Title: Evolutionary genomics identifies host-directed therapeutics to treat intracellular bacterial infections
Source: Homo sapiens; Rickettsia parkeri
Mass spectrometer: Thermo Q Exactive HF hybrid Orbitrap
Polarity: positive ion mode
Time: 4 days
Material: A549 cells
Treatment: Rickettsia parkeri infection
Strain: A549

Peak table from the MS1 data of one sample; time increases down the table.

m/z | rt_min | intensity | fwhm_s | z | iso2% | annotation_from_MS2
226.9514 | 0.42 | 3.0e7 | 2 | - | - |
430.9137 | 0.42 | 1.6e7 | 2 | - | - |
362.9260 | 0.42 | 1.2e7 | 2 | - | - |
261.1308 | 0.43 | 6.5e7 | 2 | 1 | 1 |
485.3586 | 0.44 | 2.9e7 | 2 | 1 | 5 |
239.1489 | 0.44 | 1.7e7 | 6 | 1 | - | C10H23O6+
243.1829 | 0.45 | 3.1e7 | 2 | 2 | - |
599.3903 | 0.48 | 1.6e7 | 3 | 1 | 8 |
384.7720 | 0.49 | 2.2e7 | 3 | 2 | - |
471.3067 | 0.52 | 2.1e7 | 2 | 1 | 4 |
226.1802 | 0.52 | 1.5e7 | 2 | 1 | - | C13H24NO2+
228.1960 | 0.57 | 1.6e7 | 3 | 1 | - | C13H26NO2+
341.2799 | 0.77 | 1.0e8 | 3 | 1 | 2 | C19H37N2O3+
428.3849 | 0.77 | 1.2e7 | 3 | 1 | 4 |
494.3244 | 1.05 | 2.4e7 | 6 | 1 | 4 |
522.3196 | 1.20 | 1.3e7 | 6 | 1 | 5 | C25H49NO8P+
399.2507 | 1.26 | 1.2e7 | 3 | 1 | 3 | C18H39O7P [M+H]+
530.2879 | 1.32 | 2.5e7 | 3 | 1 | 5 |
300.2896 | 1.34 | 5.5e7 | 3 | 1 | 2 |
282.2791 | 1.34 | 4.6e7 | 3 | 1 | 2 |
496.3400 | 1.36 | 5.1e7 | 3 | 1 | 5 | LPC 16:0, C24H50NO7P [M+H]+
496.3399 | 1.50 | 1.9e8 | 3 | 1 | 5 | LPC 16:0, C24H50NO7P [M+H]+
574.4021 | 1.50 | 4.5e7 | 5 | 1 | 7 |
531.3349 | 1.50 | 1.7e7 | 5 | - | - |
560.3865 | 1.50 | 1.3e7 | 5 | 1 | 8 |
532.3553 | 1.51 | 1.9e8 | 5 | 1 | 6 |
504.3239 | 1.51 | 8.6e7 | 4 | 1 | 6 |
487.2973 | 1.51 | 1.9e7 | 4 | 1 | 6 |
518.3400 | 1.52 | 2.3e7 | 4 | 1 | 6 |
522.3557 | 1.52 | 1.3e8 | 3 | 1 | 6 | LPC 18:1, C26H52NO7P [M+H]+
588.4177 | 1.52 | 4.0e7 | 5 | 1 | 8 |
302.3053 | 1.53 | 1.2e7 | 4 | 1 | - |
524.3349 | 1.59 | 1.4e7 | 3 | 1 | 5 |
529.3993 | 1.64 | 7.2e7 | 3 | 1 | 6 |
522.3557 | 1.66 | 3.5e7 | 5 | 1 | 5 | LPC 18:1, C26H52NO7P [M+H]+
480.3447 | 1.72 | 3.0e7 | 3 | 1 | 4 | C24H51NO6P+
550.3505 | 1.75 | 3.0e7 | 4 | 1 | 6 | C27H53NO8P+
482.3607 | 1.77 | 9.2e7 | 3 | 1 | 5 | LPC O-16:0, C24H52NO6P [M+H]+
438.2981 | 1.78 | 4.1e7 | 3 | 1 | 4 |
286.3104 | 1.80 | 2.5e7 | 3 | 1 | 2 |
508.3766 | 1.93 | 1.4e7 | 4 | 1 | 5 |
530.3479 | 2.00 | 2.1e7 | 3 | 1 | 7 | C31H48NO6+
529.3574 | 2.18 | 1.9e7 | 4 | 1 | 5 |
524.3714 | 2.30 | 7.2e7 | 3 | 1 | 5 | LPC 18:0, C26H54NO7P [M+H]+
482.3243 | 2.37 | 2.3e7 | 4 | 1 | 5 |
508.3765 | 2.60 | 1.5e7 | 4 | 1 | 5 |
408.2932 | 2.62 | 4.0e7 | 3 | 1 | 4 | C24H42NO2S+
510.3922 | 2.68 | 1.4e7 | 3 | 1 | 5 |
466.3295 | 2.70 | 1.8e7 | 4 | 1 | 4 |
431.3842 | 2.96 | 7.3e7 | 2 | 1 | 4 |
408.3083 | 2.96 | 3.6e7 | 3 | 1 | 3 |
228.1958 | 2.96 | 3.3e7 | 3 | 1 | 1 | C13H26NO2+
473.4312 | 2.96 | 2.9e7 | 2 | 1 | 5 |
487.4469 | 2.96 | 2.4e7 | 3 | 1 | 6 |
444.3795 | 2.96 | 1.4e7 | 3 | 1 | 4 |
417.3685 | 2.96 | 1.2e7 | 2 | 1 | 4 |
444.3796 | 3.08 | 1.3e7 | 3 | 1 | 4 |
431.3843 | 3.09 | 5.4e7 | 3 | 1 | 5 |
228.1958 | 3.09 | 2.9e7 | 3 | 1 | 1 | C13H26NO2+
408.3084 | 3.09 | 2.4e7 | 3 | 1 | 4 |
473.4314 | 3.09 | 2.4e7 | 3 | 1 | 5 |
487.4470 | 3.09 | 2.2e7 | 3 | 1 | 5 |
244.1907 | 3.09 | 1.2e7 | 3 | 1 | - | C13H26NO3+
370.3680 | 3.38 | 1.4e7 | 3 | 1 | 3 | C23H48NO2+
494.3608 | 3.39 | 1.4e7 | 3 | 1 | 4 |
413.2660 | 3.52 | 9.3e7 | 3 | 1 | 4 |
391.2840 | 3.52 | 1.5e8 | 2 | 1 | 4 |
478.3890 | 3.52 | 4.9e7 | 3 | 1 | 6 | C29H52NO4+
492.4046 | 3.52 | 4.8e7 | 3 | 1 | 6 | C30H54NO4+
436.3420 | 3.52 | 4.0e7 | 3 | 1 | 5 | C26H46NO4+
803.5430 | 3.52 | 2.1e7 | 2 | 1 | 14 |
884.5436 | 3.73 | 3.1e7 | 3 | 1 | 18 |
338.3414 | 3.79 | 6.1e7 | 2 | 1 | 3 |
675.6761 | 3.79 | 4.4e7 | 2 | 1 | 12 |
360.3233 | 3.79 | 1.4e7 | 2 | 1 | 2 |
673.5281 | 3.80 | 1.6e7 | 3 | 1 | 9 | SM 32:2;O2, C37H73N2O6P [M+H]+
398.3992 | 3.89 | 1.7e7 | 3 | 1 | 4 | C25H52NO2+
676.4914 | 3.97 | 2.1e7 | 7 | 1 | 10 | PC 28:1, C36H70NO8P [M+H]+
776.5802 | 4.05 | 3.4e7 | 4 | 1 | 13 |
676.4915 | 4.07 | 2.0e7 | 4 | 1 | 8 | PC 28:1, C36H70NO8P [M+H]+
702.5069 | 4.14 | 7.0e7 | 14 | 1 | 11 | PC 30:2, C38H72NO8P [M+H]+
608.4651 | 4.17 | 2.0e7 | 4 | 1 | 9 | LPC 24:0, C32H66NO7P [M+H]+
634.4808 | 4.18 | 4.0e7 | 4 | 1 | 9 | C34H68NO7P [M+H]+
728.5224 | 4.20 | 1.3e8 | 12 | 1 | 11 | PC 32:3, C40H74NO8P [M+H]+
838.5592 | 4.20 | 6.4e7 | 4 | 1 | 15 |
1153.7204 | 4.22 | 1.4e7 | 3 | 1 | 22 |
750.5644 | 4.22 | 1.9e7 | 3 | 1 | 11 |
690.5067 | 4.22 | 1.4e7 | 6 | 1 | 10 | PC 29:1, C37H72NO8P [M+H]+
675.5435 | 4.25 | 7.1e8 | 4 | 1 | 10 | SM 32:1;O2, C37H75N2O6P [M+H]+
697.5253 | 4.25 | 1.6e7 | 4 | 1 | 9 | C37H75N2NaO6P+
804.6109 | 4.31 | 3.5e7 | 3 | 1 | 12 |
776.5797 | 4.31 | 2.2e7 | 3 | 1 | - |
764.5437 | 4.31 | 1.3e7 | 8 | - | - | C40H79NO10P+
778.5381 | 4.32 | 2.6e7 | 12 | 1 | - | PC 36:6, C44H76NO8P [M+H]+
700.4893 | 4.32 | 1.2e7 | 4 | 1 | - | C36H72NNaO8P+
678.5068 | 4.33 | 7.2e8 | 4 | 1 | 10 |
1356.0059 | 4.34 | 3.3e7 | 3 | 1 | 38 |
701.5591 | 4.35 | 6.4e8 | 4 | 1 | 11 | SM 34:2;O2, C39H77N2O6P [M+H]+
1379.0591 | 4.35 | 2.7e7 | 3 | 1 | 34 |
804.5536 | 4.39 | 5.5e7 | 7 | 1 | 15 | PC 38:7, C46H78NO8P [M+H]+
716.5218 | 4.39 | 2.2e7 | 10 | 1 | - | C39H75NO8P+
790.5595 | 4.39 | 2.0e7 | 5 | 1 | 16 |
726.5042 | 4.40 | 1.6e7 | 4 | 1 | - | C38H74NNaO8P+
1458.0526 | 4.41 | 1.3e7 | 7 | 1 | - |
1408.0367 | 4.42 | 1.0e8 | 3 | 1 | 39 |
704.5225 | 4.43 | 1.6e9 | 9 | 1 | 11 | C38H74NO8P [M+H]+
876.5595 | 4.44 | 3.8e7 | 4 | 1 | 18 |
575.5029 | 4.44 | 1.2e7 | 13 | 1 | - |
677.5595 | 4.45 | 4.2e7 | 3 | 1 | 8 | SM 32:0;O2, C37H77N2O6P [M+H]+
852.5597 | 4.45 | 3.2e7 | 6 | 1 | 25 | PI 34:2, C43H79O13P [M+NH4]+
754.5381 | 4.46 | 1.7e8 | 4 | 1 | 12 |
301.7906 | 4.47 | 1.2e7 | 4 | - | - |
902.5753 | 4.49 | 6.9e7 | 5 | 1 | 19 | PI 38:5, C47H81O13P [M+NH4]+
625.5193 | 4.49 | 1.2e7 | 6 | 1 | - |
1434.0525 | 4.50 | 1.0e8 | 4 | 1 | 44 |
692.5223 | 4.53 | 1.8e7 | 4 | 1 | 11 | PC 29:0, C37H74NO8P [M+H]+
734.4961 | 4.54 | 5.6e7 | 5 | 1 | 11 | PS 32:1, C38H72NO10P [M+H]+
689.5592 | 4.55 | 2.7e8 | 3 | 1 | 11 |
780.5534 | 4.55 | 1.5e8 | 12 | - | - | PC 36:5, C44H78NO8P [M+H]+
1510.0841 | 4.55 | 1.7e7 | 10 | 1 | - |
1419.0896 | 4.55 | 1.3e7 | 3 | 1 | 38 |
830.5688 | 4.55 | 1.2e7 | 7 | 1 | 16 |
1460.0680 | 4.58 | 1.7e8 | 4 | 1 | 44 |
730.5381 | 4.58 | 2.5e9 | 9 | 1 | 11 |
760.5120 | 4.60 | 5.0e7 | 9 | 1 | - | PS 34:2, C40H74NO10P [M+H]+
692.5224 | 4.63 | 7.1e7 | 4 | 1 | 10 | PC 29:0, C37H74NO8P [M+H]+
1486.0836 | 4.65 | 6.0e7 | 7 | 1 | 45 |
781.5569 | 4.67 | 7.0e7 | 12 | - | - |
664.5273 | 4.67 | 3.3e7 | 4 | 1 | 10 | PC O-28:0, C36H74NO7P [M+H]+
703.5748 | 4.67 | 3.0e7 | 5 | 1 | - |
738.5065 | 4.69 | 4.8e7 | 4 | 1 | 17 |
1448.0690 | 4.69 | 1.2e7 | 3 | 1 | 57 |
756.5535 | 4.73 | 9.4e8 | 12 | 1 | 13 |
1512.0982 | 4.73 | 2.8e7 | 11 | 1 | 45 |
808.5745 | 4.73 | 2.1e7 | 7 | 1 | - |
688.4909 | 4.73 | 4.1e7 | 4 | 1 | 9 |
688.5273 | 4.76 | 3.0e7 | 5 | 1 | - |
768.5529 | 4.76 | 2.2e7 | 5 | 1 | 13 |
1024.6770 | 4.76 | 1.2e7 | 3 | 1 | 18 |
690.5429 | 4.76 | 9.0e7 | 8 | 1 | 10 | PC O-30:1, C38H76NO7P [M+H]+
792.5745 | 4.76 | 4.7e7 | 5 | 1 | - |
904.5903 | 4.76 | 2.8e7 | 6 | 1 | - |
786.5274 | 4.76 | 1.4e7 | 12 | 1 | - |
339.2890 | 4.77 | 2.0e7 | 5 | 1 | - | C21H39O3+
775.5483 | 4.77 | 1.4e7 | 5 | 1 | - |
744.5535 | 4.78 | 1.8e8 | 4 | 1 | 11 | C41H79NO8P+
718.5378 | 4.79 | 2.8e8 | 4 | 1 | 10 |
636.4960 | 4.79 | 2.4e7 | 4 | 1 | 8 |
740.5584 | 4.79 | 1.3e7 | 6 | 1 | 22 | PC O-34:4, C42H78NO7P [M+H]+
714.5063 | 4.80 | 1.9e7 | 4 | 1 | 12 |
1474.0840 | 4.80 | 1.7e7 | 4 | 1 | 46 |
878.5753 | 4.83 | 5.1e7 | 5 | 1 | 17 | PI 36:3, C45H81O13P [M+NH4]+
1459.1204 | 4.83 | 3.2e7 | 6 | 1 | - |
1433.1043 | 4.83 | 1.4e7 | 3 | 1 | 53 |
601.5194 | 4.83 | 1.2e7 | 6 | 1 | - | C39H70O5 [M+H-H2O]+
703.5749 | 4.85 | 3.3e9 | 5 | 1 | 11 |
1406.1415 | 4.85 | 1.4e8 | 4 | 1 | 38 |
704.6352 | 4.87 | 1.2e7 | 5 | - | - |
1461.1279 | 4.88 | 1.4e7 | 6 | - | - |
1509.1368 | 4.88 | 1.3e7 | 3 | 1 | 53 |
301.7912 | 4.89 | 1.4e7 | 4 | - | - |
1409.1031 | 4.90 | 4.6e7 | 3 | 1 | 44 |
906.5970 | 4.90 | 1.4e7 | 4 | - | - |
806.5692 | 4.90 | 1.6e8 | 4 | 1 | - | PC 38:6, C46H80NO8P [M+H]+
764.5588 | 4.90 | 2.6e7 | 4 | 1 | - | C44H78NO7P [M+H]+
764.5219 | 4.90 | 1.9e7 | 6 | 1 | 14 |
1462.0828 | 4.91 | 3.8e7 | 4 | 1 | - |
1512.0988 | 4.91 | 2.0e7 | 4 | 1 | - |
627.5347 | 4.91 | 1.7e7 | 4 | 1 | 10 |
887.5643 | 4.91 | 1.5e7 | 3 | - | - |
836.5430 | 4.92 | 2.2e7 | 3 | 1 | 20 | PS 40:6, C46H78NO10P [M+H]+
854.5758 | 4.92 | 1.5e7 | 4 | 1 | 23 |
706.4798 | 4.92 | 1.3e7 | 4 | - | - |
1412.0678 | 4.94 | 2.9e8 | 3 | 1 | 41 |
1538.1150 | 4.94 | 2.1e7 | 3 | 1 | 48 |
1422.0893 | 4.94 | 1.7e7 | 3 | 1 | 51 |
706.5380 | 4.95 | 2.7e9 | 4 | 1 | 10 |
1488.0990 | 4.95 | 5.1e7 | 3 | 1 | 51 |
1450.0861 | 4.95 | 1.2e7 | 4 | 1 | 33 |
1438.0834 | 4.95 | 1.0e8 | 3 | 1 | 43 |
790.5733 | 4.95 | 2.8e7 | 3 | 1 | - | PC O-38:7, C46H80NO7P [M+H]+
714.5427 | 4.95 | 2.4e7 | 6 | 1 | - |
782.5692 | 4.96 | 4.1e8 | 4 | 1 | 13 |
832.5848 | 4.96 | 1.8e8 | 3 | 1 | 20 | PC 40:7, C48H82NO8P [M+H]+
716.5584 | 4.96 | 1.3e8 | 5 | 1 | 8 |
729.5904 | 4.96 | 6.9e7 | 3 | 1 | 15 | SM 36:2;O2, C41H81N2O6P [M+H]+
770.5690 | 4.96 | 5.1e7 | 4 | 1 | 13 | C43H81NO8P+
808.5815 | 4.96 | 4.8e7 | 6 | 1 | 17 |
738.6462 | 4.96 | 3.8e7 | 4 | 1 | 15 |
792.5879 | 4.96 | 2.3e7 | 3 | 1 | - | PC O-38:6, C46H82NO7P [M+H]+
690.5432 | 4.97 | 9.5e7 | 3 | 1 | 11 |
742.5739 | 4.97 | 4.6e7 | 4 | 1 | - | PC O-34:3, C42H80NO7P [M+H]+
678.5436 | 4.97 | 3.3e7 | 3 | 1 | 9 | PC O-29:0, C37H76NO7P [M+H]+
740.5583 | 4.97 | 1.3e7 | 3 | 1 | - | PC O-34:4, C42H78NO7P [M+H]+
766.5745 | 4.98 | 7.6e7 | 3 | 1 | 13 |
732.5538 | 4.99 | 3.8e9 | 6 | 1 | 12 |
1464.0994 | 5.00 | 5.8e8 | 4 | 1 | 42 |
1498.1206 | 5.00 | 1.2e7 | 3 | 1 | 58 |
904.5909 | 5.02 | 8.7e7 | 6 | 1 | - |
887.5633 | 5.02 | 1.5e7 | 6 | 1 | 27 |
880.5896 | 5.03 | 1.8e7 | 8 | 1 | 23 | PI 36:2, C45H83O13P [M+NH4]+
762.5274 | 5.04 | 1.0e8 | 4 | 1 | - | PS 34:1, C40H76NO10P [M+H]+
1494.0673 | 5.04 | 1.6e7 | 3 | 1 | 55 |
1514.1151 | 5.04 | 4.5e7 | 4 | 1 | - |
301.7922 | 5.04 | 1.8e7 | 7 | - | - |
782.5690 | 5.06 | 4.1e8 | 4 | 1 | 14 |
577.5191 | 5.06 | 1.2e7 | 4 | - | - | C37H69O4+
1540.1313 | 5.07 | 3.8e7 | 4 | 1 | - |
764.5281 | 5.07 | 1.5e7 | 6 | 1 | - |
705.5905 | 5.07 | 1.6e8 | 4 | 1 | 11 | SM 34:0;O2, C39H81N2O6P [M+H]+
812.5430 | 5.08 | 3.0e7 | 4 | 1 | - |
766.5582 | 5.08 | 1.4e7 | 4 | 1 | - | C40H81NO10P+
1490.1155 | 5.10 | 1.8e8 | 8 | 1 | 49 |
722.5121 | 5.10 | 3.4e7 | 5 | 1 | - |
301.7875 | 5.11 | 1.4e7 | 4 | - | - |
808.5849 | 5.14 | 1.5e8 | 7 | 1 | - |
1520.0843 | 5.14 | 1.2e7 | 9 | 1 | 83 |
700.5721 | 5.15 | 2.1e7 | 4 | 1 | 16 | HexCer 34:1;O2, C40H77NO8 [M+H]+
790.5750 | 5.15 | 3.0e7 | 4 | 1 | - |
790.5392 | 5.16 | 2.1e7 | 5 | 1 | 15 |
740.5592 | 5.17 | 3.0e7 | 4 | 1 | - | PC O-34:4, C42H78NO7P [M+H]+
704.5580 | 5.17 | 2.1e7 | 4 | 1 | - | PC O-31:1, C39H78NO7P [M+H]+
748.5285 | 5.17 | 1.5e7 | 5 | 1 | - | C43H75NO7P+
1566.1468 | 5.17 | 1.4e7 | 5 | 1 | - |
758.5696 | 5.18 | 3.0e9 | 5 | 1 | 13 |
1516.1314 | 5.18 | 2.0e8 | 4 | 1 | 48 |
788.5432 | 5.19 | 7.3e7 | 7 | 1 | - | PS 36:2, C42H78NO10P [M+H]+
717.5913 | 5.19 | 1.7e7 | 4 | 1 | - | SM 35:1;O2, C40H81N2O6P [M+H]+
690.5071 | 5.20 | 9.1e7 | 5 | 1 | 11 |
770.5683 | 5.20 | 2.9e7 | 5 | 1 | - | C43H81NO8P+
1448.0856 | 5.20 | 2.3e7 | 4 | 1 | 40 |
816.5898 | 5.20 | 1.9e7 | 5 | 1 | - | PC O-40:8, C48H82NO7P [M+H]+
1542.1464 | 5.21 | 6.3e7 | 6 | 1 | 53 |
690.5432 | 5.22 | 1.4e8 | 4 | 1 | - | PC O-30:1, C38H76NO7P [M+H]+
1498.0844 | 5.22 | 1.5e7 | 4 | 1 | - |
730.5739 | 5.23 | 1.3e7 | 7 | 1 | - | C41H81NO7P+
740.5225 | 5.24 | 1.6e8 | 4 | 1 | 11 | C41H75NO8P+
1500.0952 | 5.24 | 1.2e7 | 2 | - | - |
930.6060 | 5.24 | 1.4e7 | 4 | 1 | - | PI 40:5, C49H85O13P [M+NH4]+
784.5848 | 5.25 | 1.2e9 | 12 | 1 | 13 |
792.5894 | 5.25 | 2.1e8 | 4 | 1 | 15 | PC O-38:6, C46H82NO7P [M+H]+
720.5536 | 5.25 | 1.4e8 | 4 | 1 | 12 | PC 31:0, C39H78NO8P [M+H]+
1568.1614 | 5.25 | 2.5e7 | 4 | 1 | 59 |
1524.1099 | 5.25 | 1.4e7 | 9 | 1 | - |
834.6004 | 5.26 | 5.2e7 | 11 | - | - | PC 40:6, C48H84NO8P [M+H]+
796.5840 | 5.26 | 2.7e7 | 6 | 1 | 18 | C45H83NO8P+
1474.1063 | 5.26 | 1.4e7 | 9 | 1 | - |
716.5226 | 5.26 | 1.5e8 | 10 | 1 | 12 | C39H75NO8P+
835.6037 | 5.27 | 3.0e7 | 11 | - | - |
1500.1326 | 5.27 | 1.8e7 | 10 | - | - |
603.5346 | 5.27 | 1.2e7 | 5 | 1 | - |
818.6052 | 5.29 | 7.9e7 | 5 | 1 | 17 | PC O-40:7, C48H84NO7P [M+H]+
880.5908 | 5.29 | 3.8e7 | 5 | 1 | 17 | PI 36:2, C45H83O13P [M+NH4]+
1450.1217 | 5.29 | 1.7e7 | 5 | 1 | 41 |
692.5588 | 5.30 | 5.1e8 | 4 | 1 | 10 | PC O-30:0, C38H78NO7P [M+H]+
906.6064 | 5.30 | 6.6e7 | 6 | 1 | 17 | PI 38:3, C47H85O13P [M+NH4]+
1550.1437 | 5.30 | 1.2e7 | 9 | - | - |
889.5801 | 5.30 | 1.2e7 | 6 | 1 | - |
766.5376 | 5.30 | 2.2e8 | 5 | 1 | 13 | C43H77NO8P+
753.6133 | 5.30 | 1.7e8 | 4 | 1 | 13 |
629.5501 | 5.30 | 1.4e7 | 6 | 1 | - |
766.5744 | 5.31 | 2.4e8 | 5 | 1 | - | C44H81NO7P+
1551.1490 | 5.31 | 1.2e7 | 9 | - | - |
1504.1417 | 5.32 | 1.8e7 | 12 | 1 | - |
746.5696 | 5.33 | 4.7e8 | 5 | 1 | 12 |
860.6162 | 5.33 | 2.1e7 | 5 | 1 | 20 |
1530.1535 | 5.33 | 1.4e7 | 8 | 1 | - |
776.5450 | 5.34 | 1.3e7 | 7 | 1 | 18 | PS 35:1, C41H78NO10P [M+H]+
748.5275 | 5.35 | 2.7e8 | 4 | 1 | 12 |
1476.1361 | 5.36 | 2.2e7 | 9 | 1 | 43 |
792.5897 | 5.37 | 1.3e8 | 5 | 1 | - | PC O-38:6, C46H82NO7P [M+H]+
698.5119 | 5.38 | 8.4e7 | 4 | 1 | 10 |
814.5588 | 5.38 | 3.1e7 | 6 | 1 | 11 |
1436.1393 | 5.38 | 3.6e7 | 4 | 1 | 33 | C80H161N2O14P2+
1502.1510 | 5.38 | 3.2e7 | 4 | 1 | - |
716.5586 | 5.39 | 4.8e8 | 5 | 1 | - | PC O-32:2, C40H78NO7P [M+H]+
772.5848 | 5.39 | 2.1e8 | 8 | 1 | 14 | C43H83NO8P+
1434.1263 | 5.39 | 2.9e7 | 3 | 1 | - |
774.5430 | 5.40 | 5.0e7 | 4 | 1 | - | C45H77NO7P+
1490.1562 | 5.40 | 1.3e7 | 3 | 1 | - |
1486.1574 | 5.40 | 2.8e7 | 5 | 1 | 46 |
810.6004 | 5.41 | 2.2e8 | 8 | 1 | 16 | PC 38:4, C46H84NO8P [M+H]+
742.5379 | 5.41 | 4.6e7 | 10 | 1 | 11 | C41H77NO8P+
768.5901 | 5.43 | 7.2e8 | 4 | 1 | 13 | PC O-36:4, C44H82NO7P [M+H]+
742.5745 | 5.44 | 1.5e8 | 10 | 1 | - | PC O-34:3, C42H80NO7P [M+H]+
889.5800 | 5.44 | 5.2e7 | 5 | 1 | 16 |
906.6066 | 5.44 | 2.9e8 | 6 | 1 | 16 | PI 38:3, C47H85O13P [M+NH4]+
629.5503 | 5.44 | 6.3e7 | 5 | 1 | 13 |
794.6055 | 5.46 | 3.8e8 | 5 | 1 | 14 | PC O-38:5, C46H84NO7P [M+H]+
718.5746 | 5.48 | 2.0e9 | 5 | 1 | 12 |
1436.1413 | 5.48 | 8.2e7 | 4 | 1 | 45 | C80H161N2O14P2+
1512.1733 | 5.48 | 2.6e7 | 5 | 1 | 49 |
1462.1579 | 5.50 | 3.5e7 | 5 | 1 | 50 |
820.6212 | 5.50 | 2.0e7 | 5 | 1 | - | PC O-40:6, C48H86NO7P [M+H]+
674.5122 | 5.51 | 5.5e7 | 5 | 1 | 11 |
1502.1526 | 5.51 | 3.0e7 | 4 | 1 | - |
798.6002 | 5.51 | 2.6e7 | 9 | 1 | - | C45H85NO8P+
706.5741 | 5.51 | 1.8e7 | 5 | 1 | - | PC O-31:0, C39H80NO7P [M+H]+
731.6064 | 5.51 | 1.1e8 | 5 | 1 | 12 | SM 36:1;O2, C41H83N2O6P [M+H]+
1442.0947 | 5.51 | 3.2e7 | 3 | 1 | 45 |
834.6006 | 5.52 | 4.6e7 | 4 | 1 | - | PC 40:6, C48H84NO8P [M+H]+
744.5899 | 5.53 | 5.5e8 | 10 | 1 | 12 |
1452.1381 | 5.53 | 2.5e7 | 3 | 1 | 41 |
1528.1680 | 5.53 | 1.7e7 | 6 | 1 | - |
1508.1036 | 5.53 | 1.5e7 | 3 | 1 | - |
724.5279 | 5.53 | 6.6e8 | 5 | 1 | 12 |
704.5591 | 5.53 | 1.2e7 | 4 | 1 | - |
1448.0475 | 5.54 | 4.5e7 | 4 | 1 | 45 |
836.6158 | 5.54 | 2.9e7 | 7 | 1 | - |
1518.1473 | 5.54 | 2.1e7 | 3 | 1 | - |
814.5592 | 5.54 | 1.4e7 | 5 | 1 | 18 |
1478.1526 | 5.55 | 4.0e7 | 4 | 1 | 51 |
1458.0897 | 5.55 | 7.2e7 | 3 | 1 | 46 |
734.5697 | 5.56 | 2.0e9 | 5 | 1 | 12 |
1468.1304 | 5.56 | 1.1e8 | 3 | 1 | 41 |
1544.1628 | 5.56 | 2.1e7 | 4 | 1 | - |
882.6071 | 5.57 | 1.3e7 | 5 | 1 | 19 | PI 36:1, C45H85O13P [M+NH4]+
770.6052 | 5.57 | 8.0e7 | 6 | 1 | - |
1504.1676 | 5.57 | 1.9e7 | 4 | 1 | 45 |
756.5905 | 5.57 | 1.5e7 | 5 | 1 | - | C43H83NO7P+
301.7940 | 5.57 | 1.4e7 | 5 | - | - |
1484.1053 | 5.58 | 4.2e7 | 3 | 1 | 53 |
1494.1471 | 5.59 | 1.3e8 | 3 | 1 | 48 |
750.5435 | 5.59 | 1.3e8 | 4 | 1 | 13 |
730.5751 | 5.59 | 1.3e7 | 4 | 1 | - | C41H81NO7P+
1570.1791 | 5.59 | 1.2e7 | 4 | 1 | - |
1510.1209 | 5.60 | 2.9e7 | 3 | 1 | 51 |
706.5744 | 5.61 | 1.4e7 | 4 | - | - | PC O-31:0, C39H80NO7P [M+H]+
760.5853 | 5.62 | 4.1e9 | 7 | 1 | 13 |
761.6697 | 5.63 | 1.2e7 | 7 | - | - |
1520.1628 | 5.65 | 4.2e8 | 5 | 1 | 45 |
763.5938 | 5.65 | 9.7e7 | 7 | 1 | 2 |
1550.1331 | 5.65 | 3.0e7 | 4 | 1 | 53 |
760.6667 | 5.65 | 2.6e7 | 7 | - | - |
301.7886 | 5.65 | 1.4e7 | 3 | - | - |
790.5590 | 5.67 | 1.1e8 | 12 | 1 | - |
1546.1782 | 5.69 | 1.9e8 | 4 | 1 | 45 |
301.7884 | 5.70 | 1.6e7 | 2 | - | - |
810.6004 | 5.71 | 1.2e8 | 5 | 1 | - | PC 38:4, C46H84NO8P [M+H]+
700.5279 | 5.71 | 2.7e7 | 9 | 1 | - |
1574.2007 | 5.72 | 7.6e7 | 5 | 1 | - |
792.5560 | 5.72 | 3.3e7 | 5 | 1 | - |
712.5274 | 5.72 | 1.2e7 | 4 | 1 | 15 |
786.6010 | 5.72 | 3.1e9 | 7 | 1 | 14 | PC 36:2, C44H84NO8P [M+H]+
301.7935 | 5.73 | 1.8e7 | 3 | - | - |
1572.1941 | 5.74 | 1.4e8 | 5 | 1 | - |
742.5385 | 5.74 | 4.6e7 | 5 | 1 | - | C41H77NO8P+
836.6163 | 5.74 | 4.3e7 | 7 | 1 | - |
1557.2034 | 5.74 | 1.5e7 | 7 | - | - |
1531.1897 | 5.74 | 1.5e7 | 6 | 1 | 18 |
1528.1332 | 5.74 | 1.2e7 | 5 | 1 | - |
744.5905 | 5.75 | 9.1e7 | 5 | 1 | 12 |
538.5198 | 5.75 | 6.0e7 | 5 | 1 | 10 | Cer 34:1;O2, C34H67NO3 [M+H]+
520.5092 | 5.75 | 3.1e7 | 5 | 1 | 9 | Cer 34:1;O2, C34H67NO3 [M+H-H2O]+
772.6142 | 5.76 | 1.9e7 | 7 | 1 | - |
1530.1867 | 5.76 | 1.4e7 | 7 | - | - |
1556.1995 | 5.77 | 1.8e7 | 8 | - | - |
1536.1318 | 5.77 | 1.5e7 | 4 | 1 | - |
758.6057 | 5.77 | 2.6e7 | 9 | 1 | - | C43H85NO7P+
692.5227 | 5.78 | 2.3e7 | 4 | 1 | 10 | PE 32:0, C37H74NO8P [M+H]+
750.5440 | 5.79 | 1.2e8 | 5 | 1 | - |
748.5857 | 5.79 | 8.2e7 | 5 | 1 | 11 | PC 33:0, C41H82NO8P [M+H]+
818.6072 | 5.79 | 3.2e7 | 4 | 1 | - |
1554.1709 | 5.79 | 1.4e7 | 6 | 1 | - |
862.6326 | 5.79 | 1.2e7 | 8 | - | - | PC 42:6, C50H88NO8P [M+H]+
908.6224 | 5.79 | 2.3e7 | 5 | 1 | 17 | PI 38:2, C47H87O13P [M+NH4]+
768.5912 | 5.80 | 1.5e8 | 5 | 1 | - | PC O-36:4, C44H82NO7P [M+H]+
798.6314 | 5.80 | 1.2e7 | 6 | - | - |
301.7916 | 5.81 | 1.4e7 | 4 | - | - |
812.6165 | 5.82 | 5.0e8 | 6 | 1 | 14 | PC 38:3, C46H86NO8P [M+H]+
726.5436 | 5.82 | 6.2e7 | 6 | 1 | 16 |
817.5783 | 5.82 | 1.2e7 | 6 | - | - |
732.5902 | 5.83 | 3.8e7 | 11 | 1 | 10 | PC O-33:1, C41H82NO7P [M+H]+
776.5598 | 5.83 | 1.8e7 | 8 | - | - | C45H79NO7P+
718.5389 | 5.84 | 4.2e8 | 4 | 1 | 11 |
794.6057 | 5.84 | 8.2e7 | 6 | 1 | - | PC O-38:5, C46H84NO7P [M+H]+
1504.1431 | 5.84 | 3.0e7 | 4 | 1 | 45 |
1436.0634 | 5.84 | 2.3e7 | 3 | 1 | 42 |
816.5751 | 5.84 | 2.2e7 | 9 | - | - | PS 38:2, C44H82NO10P [M+H]+
577.5193 | 5.84 | 1.5e7 | 4 | 1 | 10 | C37H69O4+
774.6010 | 5.85 | 1.6e8 | 6 | 1 | 12 |
1530.1650 | 5.85 | 1.7e7 | 7 | 1 | 49 |
738.5437 | 5.85 | 1.6e7 | 5 | 1 | 19 |
798.5971 | 5.85 | 1.7e7 | 4 | 1 | - | C45H85NO8P+
718.5748 | 5.87 | 4.4e8 | 4 | 1 | - |
1486.0857 | 5.87 | 3.9e7 | 4 | 1 | 50 |
820.6213 | 5.87 | 4.2e7 | 5 | 1 | - | PC O-40:6, C48H86NO7P [M+H]+
1554.1477 | 5.88 | 1.6e7 | 4 | 1 | - |
1536.1003 | 5.89 | 6.0e7 | 4 | 1 | 47 |
768.5542 | 5.90 | 7.3e8 | 5 | 1 | 14 |
770.6056 | 5.90 | 3.9e8 | 10 | 1 | - |
1512.1041 | 5.90 | 4.2e7 | 4 | 1 | 35 |
934.6381 | 5.90 | 1.5e7 | 5 | 1 | - | PI 40:3, C49H89O13P [M+NH4]+
1539.1527 | 5.90 | 1.2e7 | 5 | - | - |
627.5350 | 5.91 | 1.2e7 | 5 | 1 | - |
746.5608 | 5.92 | 3.2e7 | 7 | 1 | - |
744.5542 | 5.94 | 2.6e8 | 7 | 1 | - | C41H79NO8P+
1488.1461 | 5.94 | 2.6e7 | 4 | 1 | - |
822.6356 | 5.94 | 2.3e7 | 7 | 1 | - | PC O-40:5, C48H88NO7P [M+H]+
744.5901 | 5.94 | 7.6e8 | 5 | 1 | - |
